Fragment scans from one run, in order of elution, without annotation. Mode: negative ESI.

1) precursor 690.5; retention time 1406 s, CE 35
526.7,7
621.9,7
644.8,100
671.6,25
672.5,40

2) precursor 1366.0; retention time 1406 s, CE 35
1006.4,79
1334.0,100

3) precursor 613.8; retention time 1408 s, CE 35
539.8,25
557.0,30
567.8,19
568.5,28
569.9,17
571.1,9
582.5,32
590.5,15
596.2,100
605.4,34
606.3,11

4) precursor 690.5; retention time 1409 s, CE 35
605.7,44
628.9,51
636.8,19
643.4,98
644.1,87
644.9,57
665.3,100
674.8,72
690.8,27

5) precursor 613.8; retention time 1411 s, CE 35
519.6,17
523.8,15
525.7,13
539.9,16
549.8,9
566.9,73
568.1,76
569.6,15
571.8,52
573.9,88
580.3,100
581.4,7
590.3,86
596.8,9
598.4,11
604.6,57

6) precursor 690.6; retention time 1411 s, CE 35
627.8,51
644.0,11
644.9,82
646.1,100
664.0,12
672.7,7
678.8,12

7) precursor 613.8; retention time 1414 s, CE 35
499.1,66
511.8,40
518.0,39
533.8,58
566.9,100
567.8,59
582.9,57
594.9,60
613.8,16

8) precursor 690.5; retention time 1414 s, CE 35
582.0,54
616.8,17
621.3,31
628.5,32
638.8,50
644.0,95
644.9,65
646.0,18
647.1,100
647.9,72
656.6,59
667.3,77
671.9,44
681.3,66

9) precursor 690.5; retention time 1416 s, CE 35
627.9,15
644.0,100
644.9,51
663.1,32
668.1,16
672.6,7
690.8,60

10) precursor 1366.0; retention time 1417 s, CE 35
878.9,14
1206.0,100

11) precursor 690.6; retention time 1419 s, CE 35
564.0,23
621.5,18
628.0,26
643.9,33
644.7,100
657.7,19
667.3,19
668.0,11
671.7,30
673.0,36

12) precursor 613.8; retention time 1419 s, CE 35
488.9,34
523.8,37
550.8,34
551.7,13
559.3,58
567.6,27
578.3,68
590.2,50
591.4,51
595.6,100
596.4,15
599.0,46

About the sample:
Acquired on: LTQ-FT (Thermo Fisher Scientific)
Sample: a blank or control run
Project: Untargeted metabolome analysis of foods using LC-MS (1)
